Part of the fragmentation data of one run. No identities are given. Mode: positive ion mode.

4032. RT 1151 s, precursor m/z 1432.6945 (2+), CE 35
vs 50-100%	1372.4585
m 4-15%	1048.3887, 1210.4253, 1030.4218
w 0-4%	1270.5363, 1108.4004, 754.4656

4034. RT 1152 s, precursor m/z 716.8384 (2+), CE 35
vs 50-100%	707.7335, 697.9836, 612.2657, 587.1959, 554.0338, 636.1440, 422.9882, 516.7178, 279.2037, 542.4622
s 15-50%	680.5654, 624.9025, 537.3228, 405.1503, 477.6862, 489.1405, 1064.3857, 669.0156, 595.0675, 392.1484, 759.6908, 518.1275, 390.2180, 501.5356, 643.2178, 662.4459, 829.4036, 568.4551

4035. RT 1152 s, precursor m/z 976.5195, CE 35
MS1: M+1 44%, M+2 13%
vs 50-100%	916.3974
s 15-50%	592.4361
m 4-15%	754.4166, 574.3748, 652.4138

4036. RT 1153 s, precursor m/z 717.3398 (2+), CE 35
vs 50-100%	555.0076, 699.0984
s 15-50%	537.9902, 451.3553, 588.2302, 635.8267, 680.6941, 571.7245, 709.7207, 537.1733, 570.2640, 619.2773, 771.5933, 471.8887, 373.1330, 673.2566
m 4-15%	253.1631, 631.2291, 700.2536, 656.7139, 457.1149, 463.2350, 652.2935, 604.3559, 245.9592, 600.1835, 1156.1527, 475.3921

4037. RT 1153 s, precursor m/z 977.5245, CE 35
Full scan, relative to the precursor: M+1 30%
vs 50-100%	917.3855, 916.3773
s 15-50%	592.4074
m 4-15%	574.3901, 593.4605, 754.4037, 755.5207, 575.3817, 652.3580
w 0-4%	634.3820, 653.3751, 814.4292

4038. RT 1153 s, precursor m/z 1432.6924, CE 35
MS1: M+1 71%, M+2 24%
vs 50-100%	1372.5077
m 4-15%	1048.4757, 1210.3923, 1030.4861
w 0-4%	1414.5183, 916.4663, 754.4981, 592.3722, 1270.5573, 1108.5219

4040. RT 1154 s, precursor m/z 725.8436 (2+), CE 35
vs 50-100%	1026.2070, 586.4482, 599.3251
s 15-50%	707.2693, 405.7855, 815.2789, 490.8307, 977.7683, 673.4942, 694.6528, 569.2872, 823.8344, 644.8130, 687.7555, 562.7628, 651.6680, 308.1952, 708.0241, 532.4155, 937.0646, 363.4171
m 4-15%	671.1833, 362.4307, 545.3268, 695.6370, 394.4539, 558.5688, 693.2338

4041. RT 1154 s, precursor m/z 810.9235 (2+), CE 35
vs 50-100%	736.3510, 736.9673, 679.7734
s 15-50%	680.4681, 1164.4838, 722.6125, 787.8333, 788.5622, 1165.4735, 1065.4043
m 4-15%	793.0884, 665.7767, 1221.4998, 666.5672, 1222.6200, 801.5995, 727.7053, 994.3843, 1066.4524, 308.2477, 794.0537, 456.2206, 439.4177
w 0-4%	538.2803, 1166.6042

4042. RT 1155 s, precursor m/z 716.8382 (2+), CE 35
vs 50-100%	698.2272, 672.1956, 537.0025, 555.2902
s 15-50%	680.1571, 554.2411, 625.9706, 552.4001, 587.2370, 700.7244, 1258.4342, 626.8776, 685.4228, 635.2901, 647.2725, 587.9460, 484.2375, 371.5960, 389.2682, 814.7332, 341.6169, 698.8715, 368.1077, 524.1171, 859.3531, 329.2006, 1015.5118, 929.9214

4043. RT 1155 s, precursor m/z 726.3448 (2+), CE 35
vs 50-100%	708.0951, 548.8530, 564.4151, 699.1273, 563.6087, 651.4493, 792.4230, 676.5131
s 15-50%	572.1758, 579.2137, 623.9113, 424.1720, 558.9926, 498.5524, 337.2298, 803.6721, 406.0848, 582.3338, 646.4719, 840.5602, 434.7287, 652.5427, 593.8839, 458.2416, 661.3456, 832.5251, 605.3591, 402.1786

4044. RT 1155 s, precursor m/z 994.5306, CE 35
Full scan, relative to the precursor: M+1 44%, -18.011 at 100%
vs 50-100%	976.3510

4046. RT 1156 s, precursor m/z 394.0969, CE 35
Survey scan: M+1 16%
vs 50-100%	273.0861
m 4-15%	153.0951
w 0-4%	122.1008

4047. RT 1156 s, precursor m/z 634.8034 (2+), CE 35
vs 50-100%	574.4087, 616.1749, 472.3437, 617.1756, 474.4736
s 15-50%	415.2692, 553.8941, 473.1254, 221.0609, 397.2268, 603.0244, 363.1592, 598.2483, 544.5493, 423.3083, 591.2136, 416.2778, 838.5840, 893.0257, 311.2872, 203.4600
m 4-15%	620.1050, 603.7034, 437.1552, 568.6240, 365.3096, 245.1356, 330.4066

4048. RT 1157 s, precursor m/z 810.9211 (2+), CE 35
vs 50-100%	736.2787, 736.9777, 680.0090
s 15-50%	788.0866, 1164.5150, 666.1660, 722.9332, 1165.5433, 793.0721
m 4-15%	1065.3954, 1221.3621, 722.2784, 681.0620, 1222.5295, 1066.4747, 727.6552, 794.0107, 994.4758, 308.2559
w 0-4%	456.2369, 421.1931, 995.4317, 801.6275, 439.2122

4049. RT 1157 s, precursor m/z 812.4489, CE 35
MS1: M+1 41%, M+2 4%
vs 50-100%	752.3424
m 4-15%	572.4467, 590.4052
w 0-4%	632.3912

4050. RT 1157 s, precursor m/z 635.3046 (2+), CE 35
vs 50-100%	617.0842, 473.0470, 397.2769
s 15-50%	618.0302, 423.1213, 603.1491, 415.3871, 545.0870, 893.3250, 619.2944, 674.4394, 599.2320, 540.0906, 605.4500, 494.5390, 221.1017, 503.9531, 395.5970, 436.9968
m 4-15%	609.5160, 885.4241, 526.7743, 957.4624, 365.3200, 462.3492, 869.5207, 351.2061, 474.2046

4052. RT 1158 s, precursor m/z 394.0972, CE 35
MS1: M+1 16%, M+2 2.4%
vs 50-100%	273.0692
m 4-15%	153.0477
w 0-4%	122.0145

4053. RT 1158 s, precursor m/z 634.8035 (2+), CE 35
vs 50-100%	574.3646, 616.4074
s 15-50%	221.0479, 397.2108, 472.2953, 474.3270, 505.1365, 598.3471, 590.0223, 570.6823, 595.2781, 415.2687
m 4-15%	603.4427, 473.1389, 423.0715, 590.8372, 513.9426, 511.7856, 310.3369, 193.3321, 591.5435, 575.5378, 291.5511, 487.2372, 844.0941, 394.3884, 617.3967, 399.0331

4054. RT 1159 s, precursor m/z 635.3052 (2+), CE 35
vs 50-100%	617.1630, 397.0651, 575.5112, 473.1182, 221.1486, 713.5215, 423.2805
s 15-50%	892.9028, 574.4380, 474.2367, 395.2366, 415.2864, 549.3076, 383.0605, 578.0659, 618.0862, 552.2268, 554.2642, 365.4734, 606.3616, 1148.6265, 603.3077, 564.0883, 580.6934, 495.1245, 956.4504, 595.6602, 368.3525

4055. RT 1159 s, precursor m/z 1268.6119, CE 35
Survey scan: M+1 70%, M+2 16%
vs 50-100%	1208.4066
m 4-15%	1046.3970, 590.3204, 752.3489
w 0-4%	1106.4310, 1028.4602, 1250.5613

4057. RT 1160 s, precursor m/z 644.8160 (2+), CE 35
vs 50-100%	626.2358, 436.2704
s 15-50%	382.1249, 1268.4369, 627.1761, 362.3551, 1269.4552
m 4-15%	437.3774, 563.2692, 308.1971, 881.5467, 451.1378, 488.1922, 523.2700, 497.0462, 416.7155, 485.3696, 929.2739, 600.5732, 492.3756, 483.3300, 578.8882, 481.3377, 470.2887, 1008.4846, 442.2344, 466.1463, 479.2391

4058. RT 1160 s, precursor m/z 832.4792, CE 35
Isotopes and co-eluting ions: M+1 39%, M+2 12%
vs 50-100%	814.3425

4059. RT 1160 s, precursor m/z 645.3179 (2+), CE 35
vs 50-100%	615.7861, 534.8629
s 15-50%	564.7700, 436.5474, 627.2914, 525.7633
m 4-15%	1128.5112, 382.6761, 604.7537, 608.9420, 483.1008, 573.0357, 773.6282, 606.9305, 377.0369
w 0-4%	1268.6393, 437.2452, 570.3029, 432.6478, 305.2478

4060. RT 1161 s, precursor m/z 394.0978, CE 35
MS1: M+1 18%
vs 50-100%	273.0406
m 4-15%	153.1092

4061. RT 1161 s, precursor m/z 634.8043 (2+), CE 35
vs 50-100%	574.3613
s 15-50%	616.1586
m 4-15%	575.3152, 221.2482, 255.3578, 472.0959
w 0-4%	412.2830, 603.3546, 504.9818, 273.1310, 423.3062, 424.4758, 591.4993, 617.4392

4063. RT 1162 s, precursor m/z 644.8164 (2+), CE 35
vs 50-100%	626.3405
s 15-50%	480.0979, 483.3049, 588.4751, 572.8427, 814.2439, 405.4431
m 4-15%	625.2088, 472.3693, 576.9520, 495.1887, 482.1903, 523.1529, 590.4159, 515.3411, 614.8430, 436.2451, 612.3906, 563.6691, 478.0577, 627.0907, 608.1347, 1105.7323, 598.3005, 920.3242, 195.1138, 394.4918, 599.4755

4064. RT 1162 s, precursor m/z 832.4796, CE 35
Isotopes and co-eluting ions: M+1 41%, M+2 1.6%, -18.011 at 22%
vs 50-100%	814.2960

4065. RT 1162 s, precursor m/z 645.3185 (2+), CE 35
vs 50-100%	436.5983, 615.8891, 534.7267
s 15-50%	627.5000, 564.8477, 1270.6315, 383.4081, 433.4752, 483.1777
m 4-15%	579.8117, 363.1738, 573.8298, 422.0175, 854.6548, 543.8481, 571.5916, 382.4590, 525.7602, 350.8049, 568.7902, 417.2764, 489.7930, 564.1006, 814.3453, 789.5144, 1268.4636, 195.1972, 336.8687

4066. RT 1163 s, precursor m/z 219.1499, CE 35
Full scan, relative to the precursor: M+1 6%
vs 50-100%	202.1531

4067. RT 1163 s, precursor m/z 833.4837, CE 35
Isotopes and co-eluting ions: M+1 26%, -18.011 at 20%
vs 50-100%	815.2728
m 4-15%	755.3912, 688.3460, 610.3127, 553.4064, 423.3915, 652.2288, 800.9836
w 0-4%	801.9891, 703.7697, 778.6669, 810.7449

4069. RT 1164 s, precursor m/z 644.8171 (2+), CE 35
vs 50-100%	626.2903
s 15-50%	482.3986, 814.1606, 627.3307, 436.1520, 437.2706, 433.1895, 479.1859, 553.4468, 575.2712, 427.3076, 417.0596, 399.0837, 483.0314, 383.0635
m 4-15%	879.1490, 480.1474, 1016.9644, 815.3220, 613.2791, 563.7365, 573.9183, 586.6214, 508.4316, 416.3239, 547.9184, 600.5775, 467.3824

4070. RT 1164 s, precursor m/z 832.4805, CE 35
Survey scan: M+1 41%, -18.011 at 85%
vs 50-100%	814.2849
m 4-15%	771.4030
w 0-4%	772.4990

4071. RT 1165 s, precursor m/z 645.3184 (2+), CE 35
vs 50-100%	436.8322
s 15-50%	1270.4844, 815.4289, 382.9176
m 4-15%	814.3349, 627.3497, 362.7382, 543.9143, 615.6846, 653.2216, 482.9940, 1271.4619, 573.6631, 564.8104, 605.0178
w 0-4%	1108.3225, 338.9722

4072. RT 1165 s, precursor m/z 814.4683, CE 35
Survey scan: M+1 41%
vs 50-100%	754.3988
m 4-15%	574.3397, 592.3946
w 0-4%	634.4030

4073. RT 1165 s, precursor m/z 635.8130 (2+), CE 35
vs 50-100%	617.2488, 575.5591, 221.2009
s 15-50%	397.1970, 423.1747, 603.4690, 415.2507, 473.3731, 398.3013, 618.1008, 670.3296, 472.6664, 474.3267, 311.3310, 591.3810, 560.4883, 574.7917, 532.4799, 610.3757, 576.5265, 527.3024, 456.3618, 842.2267, 416.9735, 599.1273, 395.1783, 475.3838
m 4-15%	894.0538

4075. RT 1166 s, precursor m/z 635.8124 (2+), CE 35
vs 50-100%	575.3600, 617.2769
s 15-50%	397.2433, 221.1197, 618.3771, 473.0325, 474.2230, 423.1957
m 4-15%	415.3987, 455.1967, 591.0675, 576.3825, 424.2783, 395.3311, 398.4324, 592.2558, 604.2984, 603.3370, 387.2689, 543.2031, 255.2486, 531.8770, 348.1227, 365.6473, 471.7812, 821.3762, 414.1842, 530.8994

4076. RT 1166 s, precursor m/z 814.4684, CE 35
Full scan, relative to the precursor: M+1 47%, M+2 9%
vs 50-100%	754.3939
m 4-15%	574.3668, 592.3965, 634.3075

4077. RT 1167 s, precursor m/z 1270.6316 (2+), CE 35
vs 50-100%	1210.4331
m 4-15%	1048.4089, 1030.4983, 592.4697, 1252.4915
w 0-4%	754.4536

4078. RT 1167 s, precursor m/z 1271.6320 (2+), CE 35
vs 50-100%	1211.4773
s 15-50%	1210.4922
m 4-15%	1049.5491, 1253.6157, 1031.5291
w 0-4%	592.4147, 1048.4990

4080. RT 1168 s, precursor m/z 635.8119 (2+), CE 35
vs 50-100%	575.3954
s 15-50%	221.1873, 617.2835, 474.2112, 397.3655, 574.2925, 473.3633, 603.3709, 591.2869, 618.3951
m 4-15%	415.2600, 423.1094, 389.4285, 424.0381, 780.9888, 475.2458, 396.6799, 598.8732, 222.0466, 395.5919, 608.1979, 296.3223, 559.6494, 556.9554, 413.2305, 253.8148, 335.5925, 255.0122

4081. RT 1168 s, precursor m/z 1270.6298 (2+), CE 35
vs 50-100%	1210.4233
m 4-15%	1048.4353, 1030.3684, 592.4813
w 0-4%	754.5131, 1252.5923

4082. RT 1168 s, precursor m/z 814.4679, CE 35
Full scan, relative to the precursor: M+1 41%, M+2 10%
vs 50-100%	754.3988
m 4-15%	592.5107, 574.3590, 634.3555

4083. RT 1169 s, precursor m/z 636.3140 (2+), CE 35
vs 50-100%	576.3328, 618.1135
s 15-50%	604.3803, 473.0156, 221.2418, 398.2466, 618.8999, 608.3623, 222.1359, 475.4292, 575.2933
m 4-15%	392.8943, 474.1168, 613.7866, 454.4562, 456.1869, 972.6722, 572.1754, 275.0438, 199.2207, 437.0237, 216.1601, 439.1660, 195.2334, 597.7531, 423.5124, 487.1573, 344.5173

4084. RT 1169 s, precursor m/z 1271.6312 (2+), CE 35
vs 50-100%	1211.4734
s 15-50%	1210.4730
m 4-15%	1049.4399, 1048.4126
w 0-4%	592.4496, 1031.5106, 1253.6050

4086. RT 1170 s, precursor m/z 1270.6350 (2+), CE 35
vs 50-100%	1210.4359
m 4-15%	1048.5305, 1030.3987, 592.5171
w 0-4%	1252.5634, 754.4542, 1108.5055

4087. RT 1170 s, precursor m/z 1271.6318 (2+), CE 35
vs 50-100%	1211.4758
s 15-50%	1210.5548
m 4-15%	1049.3778, 1031.4735, 1048.4882, 592.4463, 1253.6759
w 0-4%	593.4623, 1030.5726

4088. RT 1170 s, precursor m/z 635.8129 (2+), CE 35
vs 50-100%	575.3691
s 15-50%	617.3630
m 4-15%	574.6552, 473.3820, 413.2399, 576.5558, 256.2452, 598.9035
w 0-4%	557.4642, 395.3877, 796.9655, 412.3188

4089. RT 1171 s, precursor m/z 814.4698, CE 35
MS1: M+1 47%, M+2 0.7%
vs 50-100%	754.3892
m 4-15%	574.4636, 592.4841
w 0-4%	634.3991

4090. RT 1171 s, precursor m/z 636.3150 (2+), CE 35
vs 50-100%	575.3040, 576.3530
s 15-50%	617.5193
m 4-15%	473.4448, 618.6083, 592.2832, 412.1475, 413.5716, 397.6584
w 0-4%	367.5698, 607.2824, 359.3188, 472.6680, 558.2701

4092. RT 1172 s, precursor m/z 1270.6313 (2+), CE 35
vs 50-100%	1210.4620
m 4-15%	1048.5125, 1030.4070, 592.4414
w 0-4%	754.3379, 1252.5304

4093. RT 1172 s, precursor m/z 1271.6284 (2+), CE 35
vs 50-100%	1211.4773
s 15-50%	1210.4764
m 4-15%	1049.4800, 1031.5225, 1048.5278
w 0-4%	592.3860, 1030.4691, 1109.5270, 1253.5477, 593.5027

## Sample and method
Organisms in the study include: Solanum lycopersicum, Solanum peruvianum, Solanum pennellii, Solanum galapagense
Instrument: LTQ-FT (Thermo Fisher Scientific)
Sample: cultivar: Micro-Tom; tissue: fruit; organism: Solanum lycopersicum
Dataset: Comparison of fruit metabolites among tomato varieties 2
